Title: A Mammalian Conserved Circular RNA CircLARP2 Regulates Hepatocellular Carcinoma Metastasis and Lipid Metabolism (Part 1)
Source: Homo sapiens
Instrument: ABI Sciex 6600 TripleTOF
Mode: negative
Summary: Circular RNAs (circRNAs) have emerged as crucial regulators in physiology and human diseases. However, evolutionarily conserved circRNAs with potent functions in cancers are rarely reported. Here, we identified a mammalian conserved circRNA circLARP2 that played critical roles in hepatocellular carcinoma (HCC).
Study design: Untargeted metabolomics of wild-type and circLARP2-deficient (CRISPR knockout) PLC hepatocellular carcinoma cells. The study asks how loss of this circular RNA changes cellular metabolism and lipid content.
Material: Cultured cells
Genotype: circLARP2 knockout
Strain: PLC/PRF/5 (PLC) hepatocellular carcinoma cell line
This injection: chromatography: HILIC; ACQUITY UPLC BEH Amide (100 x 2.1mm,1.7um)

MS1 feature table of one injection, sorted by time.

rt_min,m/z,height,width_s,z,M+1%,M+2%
13.06,778.5690,3.1e5,8,1,66,-
13.06,622.5803,2.8e5,9,1,50,-
13.06,916.6080,2.3e5,6,-,-,-
13.06,833.6129,1.9e5,14,-,-,-
13.06,896.6821,1.6e5,18,1,59,-
13.06,1477.8806,1.6e5,5,-,-,-
13.06,902.5471,1.3e5,8,-,-,-
13.06,940.6907,1.0e5,4,-,-,-
13.06,777.5516,9.3e4,16,-,-,-
13.08,628.5464,1.0e6,6,1,47,32
13.08,990.6519,9.6e5,7,1,48,18
13.08,1409.8930,5.8e5,8,1,74,37
13.08,984.6350,3.7e5,7,1,80,32
13.08,752.5539,2.6e5,8,1,64,-
13.08,938.6913,2.6e5,20,-,-,-
13.08,1582.2654,2.2e5,9,1,100,73
13.08,1060.7161,2.1e5,7,1,70,-
13.08,1735.3424,1.8e5,5,1,68,-
13.08,953.5943,1.8e5,8,1,72,-
13.08,876.6583,1.8e5,8,-,-,-
13.08,720.4821,1.8e5,4,-,-,-
13.08,1608.2816,1.4e5,8,1,109,-
13.08,1052.6223,1.4e5,8,-,-,-
13.08,677.5869,1.2e5,5,-,-,-
13.08,1006.6210,1.2e5,9,-,-,-
13.08,1552.2562,1.0e5,5,-,-,-
13.09,527.4487,1.0e6,6,1,43,-
13.09,898.7020,9.7e5,6,1,61,11
13.09,1664.3538,6.5e5,6,1,110,59
13.09,1669.3685,6.1e5,6,-,-,-
13.09,706.5637,5.7e5,7,1,40,-
13.09,968.6542,4.7e5,6,-,-,-
13.09,946.7262,4.7e5,6,1,65,36
13.09,893.6855,3.6e5,7,1,65,-
13.09,1732.3414,2.7e5,6,1,99,-
13.09,1618.3447,2.1e5,10,1,97,-
13.09,936.5825,2.1e5,6,-,-,-
13.09,1058.6406,1.9e5,12,1,52,-
13.09,831.5978,1.7e5,17,-,-,-
13.09,802.5640,1.6e5,58,-,-,-
13.09,491.3612,1.3e5,17,-,-,-
13.09,906.6415,1.2e5,4,-,-,-
13.09,913.6322,9.7e4,8,-,-,-
13.11,1671.3771,3.1e5,5,-,-,-
13.11,989.6537,3.0e5,11,-,-,-
13.11,938.6358,2.5e5,8,1,67,-
13.11,1737.3547,2.2e5,6,-,-,-
13.11,647.6166,1.9e5,10,-,-,-
13.11,917.6095,1.5e5,5,-,-,-
13.11,1441.8369,1.1e5,8,-,-,-
13.11,1673.3783,1.1e5,5,1,150,-
13.13,1638.3344,4.3e5,5,1,108,65
13.13,1291.8668,2.7e5,7,1,71,36
13.13,220.1470,1.3e5,27,-,-,-
13.13,1363.8850,1.3e5,9,1,67,-
13.13,390.3756,1.3e5,5,-,-,-
13.13,1557.2545,1.1e5,5,-,-,-
13.13,1064.6620,9.9e4,9,-,-,-
13.13,681.6185,9.8e4,6,-,-,-
13.15,805.5832,7.1e5,33,-,-,-
13.15,1643.3552,5.2e5,6,1,89,48
13.15,729.6179,2.6e5,7,-,-,-
13.15,942.6399,2.5e5,8,-,-,-
13.15,849.6640,2.2e5,8,1,67,-
13.15,806.6116,2.2e5,8,1,73,-
13.15,1711.3444,2.1e5,4,1,88,-
13.15,1706.3262,1.7e5,4,1,116,-
13.15,1057.6405,1.7e5,7,-,-,-
13.15,829.0882,1.6e5,5,-,-,-
13.15,690.9274,1.5e5,5,-,-,-
13.15,928.5718,1.1e5,8,-,-,-
13.16,758.5946,1.2e6,9,1,55,14
13.16,734.6334,5.8e5,7,1,53,-
13.16,995.6675,4.4e5,12,1,63,-
13.16,984.7389,3.4e5,8,1,64,-
13.16,772.5146,3.1e5,7,-,-,-
13.16,1612.3197,2.8e5,5,1,103,66
13.16,1405.8604,2.3e5,9,1,64,-
13.16,890.5920,2.3e5,10,1,66,-
13.16,867.6707,2.0e5,7,-,-,-
13.16,730.6208,2.0e5,7,-,-,-
13.16,1474.2659,1.8e5,4,-,-,-
13.16,1467.8339,1.7e5,6,1,67,-
13.16,1098.7320,1.7e5,7,-,-,-
13.16,973.6731,1.1e5,9,-,-,-
13.16,233.9310,1.0e5,44,-,-,-
13.16,829.2202,9.5e4,5,-,-,-
13.18,964.6358,4.8e5,8,1,70,-
13.18,1373.8475,3.0e5,9,1,67,58
13.18,792.5947,2.9e5,8,1,39,-
13.18,958.6201,2.1e5,5,1,86,-
13.18,1617.3400,1.7e5,5,-,-,-
13.18,1063.6551,1.3e5,12,-,-,-
13.18,814.6805,1.2e5,7,1,71,-
13.20,824.6194,7.8e5,13,1,45,-
13.20,654.6068,1.9e5,7,1,49,-
13.20,943.6458,1.8e5,9,-,-,-
13.20,1519.8522,1.8e5,8,1,104,-
13.20,700.6119,1.3e5,7,-,-,-
13.20,851.6675,1.3e5,9,-,-,-
13.21,920.6789,1.2e6,10,1,56,-
13.21,773.6558,1.0e6,9,1,49,21
13.21,969.6553,2.9e5,16,1,59,-
13.21,670.6019,2.7e5,7,1,44,-
13.21,880.6915,2.5e5,9,1,54,-
13.21,963.6385,1.5e5,8,-,-,-
13.21,746.4983,1.3e5,5,-,-,-
13.21,745.5954,1.0e5,20,-,-,-
13.21,364.3597,9.6e4,5,-,-,-
13.23,901.6696,1.2e6,10,1,59,14
13.23,732.5791,6.5e5,7,1,57,-
13.23,988.6658,1.7e5,9,-,-,-
13.23,823.6493,1.4e5,10,1,57,-
13.23,709.6217,1.4e5,5,-,-,-
13.23,697.5451,1.3e5,11,1,40,-
13.23,703.6021,1.3e5,5,-,-,-
13.23,1021.7190,9.5e4,4,-,-,-
13.23,1069.6402,9.5e4,5,-,-,-
13.23,886.6168,9.2e4,8,1,74,-
13.25,811.6736,8.0e5,8,1,58,-
13.25,890.6675,6.5e5,10,1,56,19
13.25,866.5919,5.6e5,20,1,58,13
13.25,875.6620,3.5e5,31,-,-,-
13.25,1140.7051,3.1e5,6,1,55,-
13.25,994.7021,2.6e5,6,-,-,-
13.25,1104.7427,2.1e5,6,1,64,-
13.25,1088.6845,1.4e5,5,-,-,-
13.25,934.5815,1.3e5,9,-,-,-
13.25,1075.6571,1.0e5,6,-,-,-
13.25,1037.6450,1.0e5,9,-,-,-
13.25,794.6106,9.3e4,24,-,-,-
13.27,1036.7555,1.2e6,6,1,65,21
13.27,990.7508,3.9e5,6,1,56,-
13.27,1007.6701,3.4e5,8,1,52,-
13.27,1001.6540,1.3e5,8,1,63,-
13.27,789.6159,1.2e5,6,-,-,-
13.27,1315.8268,1.2e5,7,1,81,-
13.27,1134.6889,9.8e4,4,-,-,-
13.28,900.6738,9.9e5,12,-,-,-
13.28,1247.8408,6.4e5,7,1,72,34
13.28,1201.8357,2.6e5,9,1,88,33
13.28,885.7121,1.8e5,10,1,69,-
13.28,980.6214,1.5e5,7,-,-,-
13.28,792.6140,9.9e4,15,-,-,-
13.28,810.6404,9.5e4,12,-,-,-
13.30,912.6321,4.2e5,12,-,-,-
13.30,784.6252,2.9e5,11,-,-,-
13.30,836.5833,2.6e5,9,1,54,-
13.30,1673.3733,1.7e5,6,-,-,-
13.30,1655.3547,1.4e5,7,1,72,79
13.30,946.6937,1.3e5,14,-,-,-
13.30,1660.3704,1.2e5,10,-,-,-
13.30,856.6307,1.0e5,6,-,-,-
13.30,676.5916,1.0e5,4,-,-,-
13.32,874.6576,6.4e5,18,-,-,-
13.32,877.7060,5.6e5,9,1,61,14
13.32,1049.6424,4.1e5,11,1,64,-
13.32,903.6383,3.3e5,11,1,56,45
13.32,929.6417,2.9e5,9,1,70,-
13.32,971.6226,1.5e5,8,-,-,-
13.32,990.6017,1.4e5,10,1,72,-
13.32,1645.3284,1.2e5,6,-,-,-
13.32,1027.6470,1.1e5,11,1,74,-
13.32,1740.3544,9.7e4,4,1,72,-
13.34,1646.3579,7.4e5,6,1,113,68
13.34,835.6505,7.4e5,10,1,56,42
13.34,975.6374,7.1e5,10,1,59,19
13.34,894.6622,3.9e5,9,1,61,-
13.34,862.6686,3.8e5,10,1,51,-
13.34,1714.3434,3.8e5,6,1,87,46
13.34,1043.6254,3.6e5,10,1,66,-
13.34,959.6602,2.6e5,10,1,57,35
13.34,858.6269,2.0e5,21,-,-,-
13.34,997.6276,1.4e5,10,1,71,-
13.34,1168.7997,1.4e5,7,1,71,-
13.34,1782.3310,1.4e5,9,1,75,48
13.36,1111.6124,1.8e5,11,1,61,-
13.36,1117.6288,1.8e5,11,1,54,-
13.37,1243.8055,2.4e5,7,1,86,35
13.37,898.5974,2.0e5,7,1,36,32
13.37,716.6230,1.9e5,7,-,-,-
13.37,1351.7823,1.9e5,7,1,79,35
13.37,1279.7828,1.5e5,7,1,78,63
13.37,1238.8171,1.4e5,7,1,83,50
13.37,714.6287,1.2e5,6,-,-,-
13.37,834.6205,1.1e5,15,-,-,-
13.37,1179.6018,1.0e5,10,-,-,-
13.37,1051.6397,1.0e5,21,-,-,-
13.39,1211.7958,5.5e5,9,1,77,63
13.39,1357.7993,4.9e5,7,1,72,36
13.39,1160.8072,2.1e5,9,1,64,28
13.39,1305.7806,1.6e5,7,1,105,64
13.39,1425.7894,1.5e5,6,1,73,-
13.39,813.6678,1.5e5,7,-,-,-
13.39,864.6737,1.1e5,11,-,-,-
13.39,972.6276,9.3e4,8,-,-,-
13.41,1274.8011,3.2e5,7,1,67,29
13.41,1373.7685,1.0e5,7,1,109,-
13.41,848.5845,9.8e4,5,1,53,-
13.43,780.5943,7.2e5,7,1,50,-
13.43,620.6007,3.8e5,6,1,44,-
13.43,656.5788,3.3e5,7,-,-,-
13.43,833.6151,2.2e5,22,-,-,-
13.43,760.6265,1.3e5,9,-,-,-
13.43,673.4840,1.1e5,56,1,46,-
13.44,696.6179,5.6e5,7,1,55,13
13.44,683.5982,3.1e5,6,1,32,-
13.44,734.5945,2.7e5,7,1,41,-
13.44,728.6436,1.4e5,5,-,-,-
13.44,948.7111,1.3e5,11,1,57,-
13.44,230.9563,1.2e5,26,-,-,-
13.44,650.6120,1.1e5,7,1,57,-
13.44,956.6204,1.0e5,11,-,-,-
13.46,924.6778,5.7e5,6,-,-,-
13.46,657.5815,5.6e5,6,1,37,-
13.46,1238.7556,4.6e5,7,1,72,60
13.46,630.5621,4.2e5,7,1,43,32
13.46,708.5778,2.9e5,6,1,38,-
13.46,1398.8981,2.2e5,7,-,-,-
13.46,1378.7457,2.2e5,9,1,74,42
13.46,888.6326,1.9e5,13,1,62,-
13.46,926.6838,1.8e5,10,-,-,-
13.46,1294.7741,1.2e5,5,1,93,57
13.46,992.6661,9.3e4,6,-,-,-
13.48,206.9728,9.4e5,61,1,6,-
13.48,637.5912,9.1e5,7,1,39,12
13.48,810.6855,8.2e5,7,1,56,-
13.48,873.6794,7.6e5,19,1,34,27
13.48,1264.7564,5.9e5,7,1,83,41
13.48,1197.7888,5.6e5,7,1,81,40
13.48,1202.7796,5.6e5,9,1,76,25
13.48,594.5852,5.1e5,7,1,49,-
13.48,1310.7564,5.1e5,9,1,67,26
13.48,1384.7604,4.9e5,7,1,69,31
13.48,1332.7408,3.9e5,7,1,78,42
13.48,1270.7674,2.4e5,9,1,81,-
13.48,256.9559,2.3e5,36,-,-,-
13.48,1306.7406,2.1e5,7,1,63,46
13.48,988.7020,2.0e5,10,1,75,-
13.48,1452.7495,1.6e5,9,1,85,32
13.48,890.6984,1.2e5,5,1,79,-
13.48,900.7173,1.1e5,4,-,-,-
13.48,401.0792,1.1e5,56,-,-,-
13.48,771.6097,1.0e5,18,-,-,-
13.50,1400.7263,1.8e5,7,1,76,42
13.50,1233.7043,1.7e5,6,1,81,-
13.50,893.6720,1.5e5,6,-,-,-
13.50,1338.7545,1.5e5,9,1,83,33
13.50,627.5628,1.1e5,6,-,-,-
13.51,664.6276,1.2e6,7,1,49,10
13.51,784.6703,7.7e5,7,-,-,-
13.51,922.6965,7.5e5,11,1,57,-
13.51,778.6211,4.3e5,5,1,42,-
13.51,727.6238,4.3e5,6,1,56,-
13.51,898.6631,2.9e5,6,1,84,-
13.51,1385.8922,2.8e5,9,1,87,45
13.51,848.6212,2.3e5,7,1,45,-
13.51,1453.8790,1.5e5,6,1,72,-
13.51,754.6591,1.3e5,7,1,59,-
13.51,876.6920,1.2e5,7,-,-,-
13.51,1446.7304,1.0e5,7,1,76,-
13.51,823.6521,1.0e5,9,-,-,-
13.53,700.6050,7.5e5,7,1,39,32
13.53,914.6485,6.7e5,6,1,55,19
13.53,786.6434,2.4e5,9,1,65,-
13.53,964.6605,1.8e5,10,1,54,42
13.55,695.5974,1.1e6,9,1,49,12
13.55,746.5951,8.2e5,8,1,49,13
13.55,962.6903,4.8e5,9,1,58,-
13.55,982.6371,3.3e5,9,1,42,19
13.55,792.5835,3.1e5,8,1,64,-
13.57,242.9441,1.1e6,22,1,5,-
13.57,684.6182,7.1e5,8,1,44,12
13.57,203.0603,3.0e5,34,-,-,-
13.57,722.6341,3.0e5,8,1,51,-
13.57,760.5149,2.7e5,9,1,51,-
13.57,717.6190,1.3e5,10,1,62,-
13.57,990.6787,1.3e5,8,-,-,-
13.57,264.9353,1.1e5,12,-,-,-
13.59,248.9613,8.5e5,12,-,-,-
13.59,310.9322,6.9e5,12,-,-,-
13.59,316.9490,6.0e5,11,-,-,-
13.59,378.9198,5.1e5,11,-,-,-
13.59,812.6209,3.6e5,10,1,45,-
13.59,638.6131,2.6e5,7,1,49,-
13.59,446.9076,2.1e5,10,-,-,-
13.59,940.6641,1.7e5,13,1,52,-
13.59,674.5884,1.5e5,7,1,45,35
13.59,306.9202,1.4e5,7,-,-,-
13.59,288.9375,1.3e5,15,-,-,-
13.59,372.9030,1.2e5,11,-,-,-
13.59,514.8948,1.2e5,10,-,-,-
13.59,960.7406,1.1e5,7,-,-,-
13.59,440.8906,1.1e5,14,-,-,-
13.59,238.9323,1.1e5,9,-,-,-
13.59,300.9033,9.9e4,10,-,-,-
13.59,885.6794,9.5e4,4,-,-,-
13.59,371.9024,9.5e4,14,-,-,-
13.59,880.6083,9.4e4,9,1,50,-
13.60,730.5788,8.1e5,9,1,44,-
13.60,892.5696,6.6e5,9,1,52,14
13.60,304.9152,4.4e5,20,-,-,-
13.60,822.6873,4.0e5,7,1,58,17
13.60,858.6745,3.9e5,15,-,-,-
13.60,936.6795,3.6e5,6,1,57,-
13.60,1006.7449,3.5e5,6,1,57,-
13.60,660.5965,2.8e5,7,1,42,-
13.60,384.9368,2.7e5,10,-,-,-
13.60,954.5409,2.3e5,9,1,51,-
13.60,226.9665,1.9e5,16,-,-,-
13.60,798.5665,1.7e5,7,1,44,-
13.60,452.9247,1.6e5,9,-,-,-
13.60,841.5726,1.3e5,7,-,-,-
13.60,1022.5276,1.2e5,7,1,51,-
13.60,218.9828,1.0e5,12,-,-,-
13.62,866.6684,1.1e6,11,1,55,-
13.62,960.5572,3.2e5,7,1,51,16
13.62,1397.8939,3.1e5,9,1,79,40
13.62,886.5526,3.0e5,9,1,55,-
13.62,786.6052,2.9e5,9,1,50,-
13.62,708.6180,2.9e5,16,-,-,-
13.62,662.6124,2.6e5,8,1,43,-
13.62,898.6940,2.3e5,17,1,42,-
13.62,814.5524,2.1e5,9,1,63,25
13.62,934.6543,1.7e5,9,1,60,-
13.62,900.7173,1.4e5,7,1,54,-
13.62,1028.5453,1.4e5,7,-,-,-
13.62,1465.8796,1.2e5,8,1,67,-
13.62,918.5853,1.2e5,6,-,-,-
13.62,1004.6654,1.2e5,7,-,-,-
13.64,872.6778,1.2e6,19,-,-,-
13.64,606.5855,1.1e6,6,1,45,8
13.64,720.5792,3.9e5,6,1,44,-
13.64,1034.7320,2.3e5,7,-,-,-
13.64,766.5719,1.3e5,5,-,-,-
13.64,339.2012,1.2e5,57,-,-,-
13.64,734.4992,1.1e5,6,-,-,-
13.64,646.6168,1.1e5,13,1,56,-
13.64,1002.6414,9.7e4,11,-,-,-
13.66,692.6227,8.3e5,14,1,50,14
13.66,978.6512,4.9e5,7,1,60,25
13.66,850.5976,3.2e5,15,1,53,-
13.66,874.6040,2.0e5,7,1,53,-
13.66,1180.7357,2.0e5,6,1,61,-
13.66,836.6201,1.6e5,6,-,-,-
13.66,816.6527,1.0e5,6,1,59,-
13.66,1040.6249,9.3e4,4,-,-,-
13.66,634.5802,9.3e4,6,-,-,-
13.67,806.6118,1.0e6,7,1,55,-
13.67,998.7554,9.9e5,7,1,62,26
13.67,1112.7489,8.4e5,6,1,62,25
13.67,942.6905,7.0e5,6,1,51,15
13.67,864.6742,4.6e5,6,1,56,-
13.67,694.5961,1.6e5,6,-,-,-
13.67,1024.6474,1.4e5,6,1,71,38
13.67,658.6170,1.2e5,5,-,-,-
13.67,1046.6408,1.1e5,6,-,-,-
13.67,926.6325,9.8e4,4,-,-,-
13.67,1554.2685,9.6e4,5,1,111,-
13.67,942.5911,9.5e4,5,-,-,-
13.69,704.6229,8.4e5,8,1,51,14
13.69,956.6599,4.5e5,10,1,65,27
13.69,682.6003,4.4e5,7,-,-,-
13.69,636.5964,3.2e5,8,-,-,-
13.69,891.6854,2.6e5,17,1,82,-
13.69,640.5907,1.9e5,6,-,-,-
13.69,881.6877,1.5e5,6,-,-,-
13.69,1236.8432,1.3e5,7,1,54,-
13.69,1189.8352,1.2e5,6,1,55,-
13.69,760.6127,1.1e5,16,-,-,-
13.71,1222.7084,3.0e5,6,1,73,-
13.71,1177.8332,2.2e5,6,1,73,-
13.71,1216.6898,1.9e5,5,-,-,-
13.71,1144.6919,1.9e5,4,-,-,-
13.71,1238.6760,1.8e5,5,-,-,-
13.71,1730.3406,1.7e5,4,1,97,65
13.71,1118.6606,1.3e5,5,-,-,-
13.71,1176.7033,1.1e5,4,-,-,-
13.71,904.6609,1.0e5,6,1,78,-
13.73,1040.7261,1.0e6,5,1,62,23
13.73,231.9321,8.6e5,52,-,-,-
13.73,1035.7346,7.4e5,6,1,64,24
13.73,982.6769,7.3e5,8,1,61,24
13.73,1170.6876,5.1e5,6,1,66,26
13.73,1076.7040,3.8e5,6,1,86,49
13.73,1223.8392,3.8e5,6,1,84,33
13.73,293.1767,3.1e5,16,-,-,-
13.73,1108.7129,3.1e5,4,-,-,-
13.73,1021.6903,2.2e5,7,1,64,-
13.73,1050.6654,1.9e5,6,1,69,-
13.73,1062.7703,1.6e5,4,-,-,-
13.73,668.6210,1.5e5,5,-,-,-
13.73,732.5903,1.5e5,14,1,58,-
13.73,379.2699,1.3e5,6,-,-,-
13.73,1132.7218,1.3e5,4,1,80,-
13.73,377.2743,1.3e5,33,-,-,-
13.73,1191.7866,1.3e5,18,1,92,-
13.73,714.6290,1.2e5,5,-,-,-
13.73,625.5434,1.1e5,4,-,-,-
13.73,232.9322,1.0e5,6,-,-,-
